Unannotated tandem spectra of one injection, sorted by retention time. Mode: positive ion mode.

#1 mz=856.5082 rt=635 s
strong (above 10% of base peak) at m/z 283.0192 / 788.5151 / 789.5154.
weak (below 10%) at m/z 146.9805 / 167.9752 / 185.9932 / 226.9479 / 265.0124 / 286.9865 / 413.2801 / 439.2220 / 504.2409 / 788.3102 / 788.3397 / 789.4019 / 790.4988 / 791.5107 / 797.5192 / 854.2423 / 854.5635 / 854.6434 / 856.5043.

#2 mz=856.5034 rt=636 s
strong (above 10% of base peak) at m/z 167.9778 / 283.0160 / 286.9922 / 788.5132 / 789.5175 / 790.5308.
weak (below 10%) at m/z 146.9763 / 184.0637 / 226.9485 / 305.0076 / 329.2420 / 443.2462 / 504.2184 / 504.2547 / 505.2530 / 575.4978 / 791.5294 / 852.6201 / 852.6814 / 853.6772 / 854.5876 / 854.7114.

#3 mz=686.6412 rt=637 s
strong (above 10% of base peak) at m/z 184.0743 / 317.2055 / 319.2216 / 359.0288 / 686.6370.
weak (below 10%) at m/z 104.1150 / 185.0817 / 226.9555 / 289.1470 / 299.0415 / 301.1817 / 303.2433 / 320.2141 / 321.1626 / 342.1956 / 356.0638 / 360.0268 / 429.0930 / 616.5499 / 617.4590 / 617.5183 / 619.5234.

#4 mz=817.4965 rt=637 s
strong (above 10% of base peak) at m/z 184.0708 / 198.9727 / 263.1651 / 270.9655 / 459.1887 / 461.2003 / 462.2057 / 463.2147 / 464.1715 / 464.2246 / 465.2228 / 813.6340 / 814.5331 / 814.6720 / 815.4869 / 815.6705 / 817.4988.
weak (below 10%) at m/z 146.9826 / 185.9920 / 557.4077 / 558.4443 / 813.5410.

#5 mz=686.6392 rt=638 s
strong (above 10% of base peak) at m/z 184.0719 / 317.2095 / 319.2195 / 686.6384.
weak (below 10%) at m/z 167.0587 / 168.0576 / 185.0696 / 200.9494 / 224.0485 / 239.0966 / 315.1878 / 317.1451 / 318.2094 / 319.1672 / 320.2503 / 346.2602 / 359.0208 / 360.0323 / 616.5269 / 616.5641 / 617.5125 / 619.5164.

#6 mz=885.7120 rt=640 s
strong (above 10% of base peak) at m/z 283.0160 / 286.9865 / 335.2119 / 629.4742 / 817.5065 / 883.7025 / 885.7114.
weak (below 10%) at m/z 158.9676 / 226.9521 / 333.2036 / 334.2013 / 337.2299 / 461.1957 / 463.2143 / 627.4673 / 628.4664 / 630.4772 / 631.4854 / 815.4990 / 816.4987 / 817.4538 / 818.5012.

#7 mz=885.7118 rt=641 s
strong (above 10% of base peak) at m/z 283.0124 / 286.9879 / 333.2022 / 335.2180 / 461.1988 / 629.4752 / 817.4919 / 818.5060 / 883.7045 / 885.7158.
weak (below 10%) at m/z 287.9766 / 336.2209 / 337.2228 / 463.2171 / 551.4994 / 627.4632 / 628.4319 / 630.4826 / 631.4944 / 815.4844 / 882.5207 / 883.4974.

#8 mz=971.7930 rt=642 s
strong (above 10% of base peak) at m/z 158.9637 / 226.9516 / 395.2613 / 649.5079 / 650.5208 / 689.5256 / 774.5155 / 832.5872 / 833.5881 / 834.6310 / 836.6578 / 969.6418 / 969.7920 / 971.7925.
weak (below 10%) at m/z 146.9774 / 690.5402 / 715.5458 / 773.5192 / 832.5203 / 907.5507 / 968.7722 / 969.6995.

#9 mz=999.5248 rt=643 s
strong (above 10% of base peak) at m/z 286.9892 / 287.9944 / 305.0058 / 308.9682 / 326.9816 / 725.5524 / 931.5263 / 932.5330 / 933.5353 / 997.7992.
weak (below 10%) at m/z 226.9380 / 286.9210 / 666.4729 / 726.5632 / 729.2442 / 735.4205 / 794.5558 / 868.6971 / 933.4778 / 934.5523 / 995.7676 / 996.8082.

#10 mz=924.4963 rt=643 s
strong (above 10% of base peak) at m/z 185.9866 / 788.5165 / 789.4241 / 789.5052 / 790.5499 / 921.7101 / 922.7406.
weak (below 10%) at m/z 226.9574 / 233.1543 / 286.9833 / 349.2321 / 371.2186 / 504.2349 / 666.4703 / 725.5579 / 788.4000 / 794.5374 / 852.6765 / 855.5074 / 856.5345 / 920.7509 / 921.6509.

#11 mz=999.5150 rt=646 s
strong (above 10% of base peak) at m/z 286.9922 / 287.9917 / 308.9745 / 326.9738 / 326.9991 / 794.5618 / 931.5377 / 932.5336 / 933.5524 / 997.7988.
weak (below 10%) at m/z 226.9583 / 304.9958 / 666.4908 / 667.4890 / 725.5153 / 725.5584 / 726.5233 / 726.5681 / 788.5315 / 868.7027 / 995.7660 / 997.7117.

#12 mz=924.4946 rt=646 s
strong (above 10% of base peak) at m/z 788.5200 / 789.4264 / 789.5201 / 790.5225 / 921.7026.
weak (below 10%) at m/z 135.0026 / 167.9803 / 286.9928 / 439.2209 / 504.2377 / 690.5400 / 787.5284 / 788.3479 / 852.6603 / 853.6888 / 856.5071 / 862.6145 / 868.6797 / 920.7051 / 921.4750 / 921.7643 / 922.7466.

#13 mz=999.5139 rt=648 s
strong (above 10% of base peak) at m/z 286.9911 / 304.9992 / 308.9698 / 326.9822 / 931.5273 / 932.5305.
weak (below 10%) at m/z 226.9530 / 268.9814 / 287.9901 / 337.1125 / 395.2751 / 485.2271 / 666.4690 / 715.5418 / 725.5495 / 735.4876 / 832.5816 / 931.3606 / 933.4750 / 933.5176 / 996.7610 / 997.7355.

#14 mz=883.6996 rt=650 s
strong (above 10% of base peak) at m/z 283.0201 / 286.9908 / 333.2021 / 335.2145 / 461.2053 / 463.2182 / 627.4484 / 629.4740 / 817.4974 / 881.5173 / 883.7009.
weak (below 10%) at m/z 198.9736 / 226.9399 / 334.2152 / 603.5245 / 628.4601 / 631.5067 / 815.4946 / 816.5461 / 818.5024 / 819.4976 / 881.6722.

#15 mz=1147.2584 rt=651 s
strong (above 10% of base peak) at m/z 467.1049 / 468.1031 / 469.0903 / 507.0882 / 541.1221 / 542.0585 / 542.1242 / 543.1124 / 544.1243 / 581.1053 / 583.1228 / 615.1342 / 616.1185 / 616.1461 / 617.1014 / 617.1478 / 655.1304 / 1077.2656 / 1078.2686 / 1079.2743 / 1080.2803 / 1081.2780.

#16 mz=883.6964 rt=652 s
strong (above 10% of base peak) at m/z 283.0210 / 286.9898 / 304.9953 / 333.1976 / 335.2180 / 461.2063 / 627.4626 / 628.4626 / 817.4999 / 818.5014 / 881.5157 / 883.6963.
weak (below 10%) at m/z 287.9983 / 463.2263 / 551.4869 / 629.4750 / 631.4799 / 814.5284 / 815.5148 / 880.6832 / 881.6541 / 881.6989.

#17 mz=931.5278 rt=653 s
strong (above 10% of base peak) at m/z 286.9892 / 305.0042 / 931.5278.
weak (below 10%) at m/z 233.1553 / 253.1534 / 268.9797 / 287.9865 / 304.9594 / 627.2811 / 666.4436 / 666.4808 / 725.5545 / 726.5638 / 867.7029 / 928.7430 / 929.7372.

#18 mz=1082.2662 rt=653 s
strong (above 10% of base peak) at m/z 1077.2512 / 1078.2633 / 1079.2623 / 1080.2640 / 1082.2529.
weak (below 10%) at m/z 444.9515 / 1078.0348 / 1078.8372 / 1078.8994 / 1078.9558 / 1079.9506 / 1080.0326 / 1080.0892.

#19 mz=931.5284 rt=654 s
strong (above 10% of base peak) at m/z 233.1569 / 286.9877 / 287.9900 / 305.0013 / 931.5301.
weak (below 10%) at m/z 146.9827 / 226.9500 / 253.1552 / 288.9870 / 327.9988 / 333.1949 / 349.2099 / 383.2468 / 485.2050 / 611.5079 / 647.2588 / 666.4892 / 725.5701 / 796.4889 / 796.5397 / 929.7551.

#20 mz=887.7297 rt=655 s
strong (above 10% of base peak) at m/z 158.9651 / 226.9465 / 283.0124 / 333.2004 / 337.2328 / 463.2198 / 631.4932 / 817.4832 / 883.7007 / 884.6481 / 884.7057 / 885.7013 / 887.7299.
weak (below 10%) at m/z 335.2143 / 461.2046 / 551.4887 / 627.4627 / 629.4360 / 629.4675 / 632.4831 / 818.5009 / 883.6425.

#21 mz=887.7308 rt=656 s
strong (above 10% of base peak) at m/z 158.9644 / 226.9518 / 283.0175 / 333.2074 / 337.2303 / 631.4805 / 817.4919 / 883.6935 / 884.7068 / 885.7202 / 887.7350.
weak (below 10%) at m/z 334.2104 / 335.2136 / 461.1990 / 462.2065 / 463.2079 / 551.4852 / 627.4699 / 629.4775 / 797.6330 / 817.4417 / 818.5041.

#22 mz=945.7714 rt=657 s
strong (above 10% of base peak) at m/z 226.9541 / 395.2775 / 689.5305 / 879.4808 / 943.7476 / 945.7775.
weak (below 10%) at m/z 286.9748 / 286.9988 / 308.9716 / 367.2428 / 368.2487 / 395.2263 / 608.8747 / 661.4911 / 690.5297 / 691.5508 / 808.5947 / 810.6251 / 881.4653 / 881.5192 / 913.7212 / 942.7577.

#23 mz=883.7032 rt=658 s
strong (above 10% of base peak) at m/z 283.0195 / 286.9903 / 287.9934 / 305.0010 / 330.2107 / 333.2006 / 335.2145 / 337.2357 / 461.2003 / 551.4963 / 624.4576 / 627.4545 / 629.4600 / 631.4991 / 815.4868 / 817.5018 / 818.5072 / 880.6914 / 881.5032 / 881.6771 / 881.7109 / 883.6940.

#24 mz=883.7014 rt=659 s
strong (above 10% of base peak) at m/z 283.0168 / 286.9887 / 287.9929 / 305.0037 / 330.2003 / 333.2042 / 335.2134 / 337.2302 / 461.2011 / 463.2209 / 624.4606 / 627.4606 / 629.4716 / 631.4950 / 817.4884 / 818.5084 / 880.6927 / 881.5205 / 881.6743 / 881.7152 / 883.7034.
weak (below 10%) at m/z 816.5663.

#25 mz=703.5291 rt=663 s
strong (above 10% of base peak) at m/z 184.0738 / 226.9544 / 335.1801 / 336.1816 / 703.5234.
weak (below 10%) at m/z 158.9654 / 185.0760 / 335.1022 / 337.1932 / 362.9258.

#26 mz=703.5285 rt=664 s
strong (above 10% of base peak) at m/z 184.0726 / 335.1814 / 336.1856 / 703.5244.
weak (below 10%) at m/z 226.9503 / 337.1854.

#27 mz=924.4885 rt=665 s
strong (above 10% of base peak) at m/z 167.9778 / 788.5158 / 789.5241 / 790.5297.
weak (below 10%) at m/z 146.9779 / 158.9644 / 185.9893 / 226.9463 / 286.9915 / 329.2469 / 357.1659 / 440.2317 / 486.3047 / 504.2388 / 725.5284 / 786.4830 / 788.3809 / 790.4881 / 791.4565 / 920.7452 / 921.6290 / 921.7036.

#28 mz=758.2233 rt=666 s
strong (above 10% of base peak) at m/z 167.0553 / 184.0717 / 225.0458 / 239.0937 / 240.0954 / 281.0503 / 299.0602 / 300.0600 / 301.0613 / 344.9734 / 355.0655 / 359.0263 / 360.0241 / 361.0287 / 415.0345 / 416.0289 / 429.0850 / 503.0988.
weak (below 10%) at m/z 149.0452 / 168.0587 / 341.0077 / 356.0703.

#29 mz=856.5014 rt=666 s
strong (above 10% of base peak) at m/z 283.0198 / 286.9883 / 577.5189 / 788.5206 / 789.5122 / 790.5048 / 790.5477.
weak (below 10%) at m/z 226.9483 / 284.0189 / 306.1425 / 369.3478 / 578.5316 / 599.4531 / 725.5301 / 725.5746 / 739.3928 / 786.5052 / 788.4102 / 789.3934 / 791.5392 / 853.7145 / 854.7422.

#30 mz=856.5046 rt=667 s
strong (above 10% of base peak) at m/z 283.0177 / 286.9870 / 788.5206 / 789.5286 / 790.5190.
weak (below 10%) at m/z 167.9810 / 226.9493 / 284.0170 / 577.5212 / 578.5343 / 599.4989 / 666.4883 / 725.4839 / 786.5142 / 788.2670 / 789.3569 / 798.4797 / 852.6611 / 853.6907 / 854.5988 / 854.6954 / 856.5040.

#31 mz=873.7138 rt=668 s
strong (above 10% of base peak) at m/z 146.9790 / 158.9632 / 226.9406 / 323.2216 / 351.2459 / 617.4800 / 743.4425 / 788.5135 / 803.5368 / 806.5580 / 870.6581 / 873.7117.
weak (below 10%) at m/z 162.1352 / 618.4781 / 619.4547 / 645.4641 / 744.4184 / 748.5033 / 802.5415 / 807.5625 / 869.6816 / 871.6953.

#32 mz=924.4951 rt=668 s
strong (above 10% of base peak) at m/z 167.9792 / 226.9523 / 286.9969 / 725.4999 / 788.5114 / 789.4799 / 789.5302 / 790.5334 / 856.4951 / 856.5934 / 922.7149.
weak (below 10%) at m/z 146.9806 / 167.9625 / 185.9901 / 233.1483 / 305.0036 / 367.2448 / 727.4617 / 788.3788 / 790.4890 / 792.4949 / 922.6188.

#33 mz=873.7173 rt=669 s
strong (above 10% of base peak) at m/z 146.9735 / 323.2183 / 351.2321 / 617.4427 / 617.4734 / 619.4711 / 743.4637 / 747.4917 / 802.5461 / 871.6901 / 873.7127.
weak (below 10%) at m/z 146.9536 / 226.9488 / 352.2545 / 618.4870 / 620.4764 / 624.4988 / 803.5488 / 805.5142 / 869.6773 / 870.6383 / 870.7269.

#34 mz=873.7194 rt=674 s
strong (above 10% of base peak) at m/z 323.2224 / 617.4743 / 873.7109.
weak (below 10%) at m/z 146.9777 / 158.9637 / 283.0118 / 324.2061 / 324.2258 / 617.4004 / 618.4761 / 619.4644 / 620.4675 / 645.5108 / 743.4700 / 744.4731 / 788.5181 / 802.4977 / 802.5517 / 806.5178 / 870.7158 / 871.6776 / 871.7409.

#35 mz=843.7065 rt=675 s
strong (above 10% of base peak) at m/z 293.2105 / 587.4684 / 588.4656 / 615.4926 / 841.6938 / 843.7049.
weak (below 10%) at m/z 109.0990 / 146.9846 / 151.1152 / 226.9549 / 291.1923 / 293.1429 / 319.2162 / 321.2195 / 459.2443 / 585.4441 / 585.4758 / 587.4198 / 773.6075 / 840.6928 / 841.4228 / 841.5891.

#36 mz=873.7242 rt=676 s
strong (above 10% of base peak) at m/z 323.2179 / 617.4752 / 619.4754 / 873.7166.
weak (below 10%) at m/z 146.9805 / 226.9536 / 283.0230 / 324.2203 / 463.2204 / 551.4899 / 617.3984 / 618.4713 / 620.4745 / 743.4291 / 744.4700 / 802.5367 / 803.5502 / 804.5527 / 805.5269 / 806.5642 / 870.6844 / 871.7075.

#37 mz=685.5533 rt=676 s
strong (above 10% of base peak) at m/z 317.2071 / 318.2109 / 685.5573.
weak (below 10%) at m/z 184.0756 / 317.0427 / 319.1824 / 319.2084 / 359.0284 / 619.5109.

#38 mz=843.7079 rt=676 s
strong (above 10% of base peak) at m/z 293.2088 / 587.4678 / 841.6982 / 843.7081.
weak (below 10%) at m/z 263.2447 / 278.2874 / 291.1965 / 294.2155 / 319.2209 / 321.2420 / 547.4698 / 551.5035 / 552.5084 / 585.4445 / 587.3417 / 588.4141 / 588.4472 / 613.4781 / 615.4884 / 840.6670 / 841.5692 / 841.6026.

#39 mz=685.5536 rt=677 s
strong (above 10% of base peak) at m/z 317.2073 / 318.2097 / 685.5525.
weak (below 10%) at m/z 149.1292 / 158.9606 / 184.0778 / 226.9567 / 255.2247 / 286.0117 / 317.1198 / 318.1447 / 319.2065 / 359.0310 / 683.5874.

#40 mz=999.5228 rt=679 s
strong (above 10% of base peak) at m/z 286.9887 / 308.9757 / 326.9803 / 864.7048 / 865.7042 / 931.4991 / 931.5487 / 932.5233 / 933.5412.
weak (below 10%) at m/z 226.9536 / 305.0047 / 465.2364 / 647.2578 / 666.4744 / 725.5010 / 725.5717 / 726.5457 / 794.5679 / 795.5841 / 934.5425 / 997.7601 / 997.8176.

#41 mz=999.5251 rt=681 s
strong (above 10% of base peak) at m/z 226.9530 / 286.9905 / 287.9909 / 304.9956 / 308.9708 / 725.5503 / 864.6996 / 931.4938 / 931.5412 / 932.4612 / 932.5320 / 933.5390 / 999.5360.
weak (below 10%) at m/z 326.9839 / 329.0073 / 593.2752 / 726.5470 / 791.5944 / 794.5682 / 864.6388 / 932.4111 / 933.4676.

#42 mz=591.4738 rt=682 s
strong (above 10% of base peak) at m/z 223.1306 / 588.5538 / 591.4750.
weak (below 10%) at m/z 123.0778 / 142.9400 / 147.1162 / 175.1179 / 223.0297 / 223.0854 / 224.1303 / 356.0569 / 369.3281 / 475.3114 / 589.4197.

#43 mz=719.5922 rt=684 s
strong (above 10% of base peak) at m/z 184.0697 / 226.9439 / 351.2461 / 352.2426 / 717.5805 / 719.5947.
weak (below 10%) at m/z 120.9691 / 134.9892 / 158.9679 / 185.0806 / 242.1581 / 244.9821 / 347.2232 / 349.2035 / 349.2337 / 350.1978 / 351.1559 / 352.2100 / 437.1837 / 717.5294.

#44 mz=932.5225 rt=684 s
strong (above 10% of base peak) at m/z 286.9886 / 304.9991 / 932.5303.
weak (below 10%) at m/z 158.9666 / 226.9513 / 233.1496 / 254.1639 / 268.9836 / 287.9935 / 288.9915 / 485.1927 / 647.2440 / 666.4797 / 725.5150 / 725.5615 / 795.5792 / 864.6905 / 865.7012 / 928.7267 / 929.6960 / 929.7670 / 930.7169.

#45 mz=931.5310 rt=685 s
strong (above 10% of base peak) at m/z 286.9897 / 304.9995 / 931.5242.
weak (below 10%) at m/z 158.9584 / 226.9469 / 233.1546 / 268.9821 / 286.9004 / 287.9871 / 485.2005 / 627.2785 / 666.4852 / 668.5088 / 725.5671 / 794.5667 / 857.5927 / 857.6458 / 864.6399 / 864.6906 / 865.7242 / 929.7334 / 929.7579.

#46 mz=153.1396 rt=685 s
strong (above 10% of base peak) at m/z 111.0935 / 125.1090 / 153.1403.
weak (below 10%) at m/z 125.0933.

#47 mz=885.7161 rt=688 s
strong (above 10% of base peak) at m/z 283.0194 / 286.9931 / 335.2213 / 337.2322 / 631.4988 / 817.5106 / 818.4751 / 882.5217 / 883.7166 / 885.7222.
weak (below 10%) at m/z 226.9593 / 270.9799 / 335.1713 / 337.1894 / 461.1940 / 463.2240 / 603.5366 / 629.4761 / 815.4807 / 881.5455 / 882.7188 / 883.6770.

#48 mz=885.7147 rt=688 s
strong (above 10% of base peak) at m/z 226.9478 / 282.9640 / 283.0183 / 286.9862 / 335.2177 / 337.2403 / 461.2036 / 463.2263 / 629.4883 / 631.4883 / 633.5146 / 817.4977 / 818.5141 / 882.5235 / 885.7183.
weak (below 10%) at m/z 270.9751 / 336.2204 / 630.4799 / 815.4629 / 881.5333 / 883.5086 / 883.7256.

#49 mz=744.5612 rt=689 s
strong (above 10% of base peak) at m/z 107.0892 / 109.1033 / 111.1185 / 135.0041 / 184.0738 / 200.9538 / 226.9512 / 263.2227 / 270.9791 / 306.2848 / 603.5314 / 604.5429.
weak (below 10%) at m/z 123.1149 / 135.1180 / 137.1200 / 185.0766 / 267.2611 / 270.9466 / 377.2280 / 603.4132 / 604.4483 / 605.5450.

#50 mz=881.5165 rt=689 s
strong (above 10% of base peak) at m/z 270.9763 / 283.0176 / 286.9887 / 305.0021 / 335.1995 / 817.4907 / 881.5046.
weak (below 10%) at m/z 95.0743 / 287.9266 / 287.9901 / 301.2088 / 362.9154 / 461.1897 / 461.2116 / 603.5276 / 627.5341 / 629.4783 / 811.4984 / 815.5182 / 815.6082 / 877.6700 / 879.6865.

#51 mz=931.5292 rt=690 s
strong (above 10% of base peak) at m/z 286.9890 / 931.5264.
weak (below 10%) at m/z 158.9658 / 233.1502 / 287.9962 / 305.0011 / 509.3908 / 593.2361 / 593.2880 / 625.2849 / 647.2460 / 666.4850 / 667.4950 / 725.5557 / 726.5557 / 794.5671 / 857.6421 / 858.6459 / 864.5629 / 864.6847 / 865.6845 / 929.7115.

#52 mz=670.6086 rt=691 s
strong (above 10% of base peak) at m/z 670.6098.
weak (below 10%) at m/z 226.9509 / 409.4061 / 452.3571 / 668.5961.

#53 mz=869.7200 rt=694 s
strong (above 10% of base peak) at m/z 146.9801 / 226.9466 / 323.2192 / 613.4745 / 614.4827 / 619.4600 / 620.4644 / 802.5249 / 869.7206.
weak (below 10%) at m/z 283.0081 / 319.1920 / 319.2252 / 551.4984 / 573.4774 / 610.4258 / 617.4771 / 743.4596 / 744.4501 / 802.4847 / 803.4783 / 803.5544 / 867.7203.

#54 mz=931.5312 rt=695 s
strong (above 10% of base peak) at m/z 286.9903 / 305.0000 / 931.5295.
weak (below 10%) at m/z 209.1234 / 226.9496 / 233.1543 / 253.1523 / 265.0133 / 268.9810 / 287.9916 / 288.9918 / 593.2858 / 647.2558 / 666.4954 / 673.5031 / 675.4908 / 725.5383 / 794.5726 / 864.7103 / 865.6523 / 928.7548 / 929.7550.

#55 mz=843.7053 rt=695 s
strong (above 10% of base peak) at m/z 291.1905 / 293.2061 / 585.4373 / 587.4751 / 588.4576 / 841.6939 / 843.7072.
weak (below 10%) at m/z 146.9785 / 226.9597 / 227.9557 / 291.1258 / 292.1941 / 294.2022 / 319.2370 / 487.2237 / 551.5048 / 586.4569 / 649.5040 / 780.5479 / 840.6320 / 841.4701 / 841.5212.

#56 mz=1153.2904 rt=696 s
strong (above 10% of base peak) at m/z 1151.2837 / 1153.2831.
weak (below 10%) at m/z 239.0913 / 299.0644 / 355.0766 / 356.0608 / 357.0722 / 358.0729 / 360.0209 / 361.0243 / 371.1011 / 372.1010 / 373.0970 / 374.0784 / 429.0887 / 431.0829 / 447.1198 / 449.1198 / 512.9412 / 881.5090 / 1151.0536 / 1151.1278.

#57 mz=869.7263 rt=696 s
strong (above 10% of base peak) at m/z 319.2213 / 613.4769 / 614.4870 / 619.4777 / 802.5390 / 869.7208.
weak (below 10%) at m/z 121.0885 / 146.9828 / 149.0746 / 283.0227 / 551.5162 / 573.4678 / 574.4845 / 617.4613 / 619.4357 / 620.4860 / 743.4808 / 744.4412 / 802.4849 / 803.5209 / 865.6923 / 867.6953.

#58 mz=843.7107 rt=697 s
strong (above 10% of base peak) at m/z 291.1915 / 293.2072 / 551.5010 / 585.4460 / 587.4753 / 841.4924 / 841.6874 / 843.7108.
weak (below 10%) at m/z 146.9867 / 198.9734 / 226.9435 / 292.2011 / 293.0225 / 319.2249 / 547.4791 / 586.4207 / 586.4598 / 587.4001 / 588.4554 / 588.4792 / 776.5190 / 780.5585.

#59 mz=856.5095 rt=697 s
strong (above 10% of base peak) at m/z 283.0180 / 286.9951 / 788.3954 / 788.5219 / 789.5236 / 790.5365.
weak (below 10%) at m/z 97.0849 / 184.0718 / 185.9933 / 265.2513 / 284.0111 / 324.0401 / 439.2238 / 443.2564 / 577.4730 / 577.5125 / 597.4722 / 599.4747 / 788.3499 / 853.6548 / 854.6216 / 854.7309.

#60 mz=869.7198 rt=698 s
strong (above 10% of base peak) at m/z 319.2232 / 613.4835 / 869.7200.
weak (below 10%) at m/z 146.9873 / 226.9522 / 283.0226 / 313.2734 / 320.2266 / 323.2177 / 551.4603 / 551.5069 / 552.5013 / 573.4735 / 574.4937 / 613.3700 / 614.4822 / 617.4805 / 619.4812 / 743.4651 / 802.5379 / 866.6645 / 867.7055.

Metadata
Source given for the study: animalia
Acquired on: maXis
Preparation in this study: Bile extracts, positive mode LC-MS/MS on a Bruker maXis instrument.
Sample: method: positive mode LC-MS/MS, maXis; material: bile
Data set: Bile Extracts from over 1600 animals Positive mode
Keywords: Bile Acids, Animals, Bile Salts
Repository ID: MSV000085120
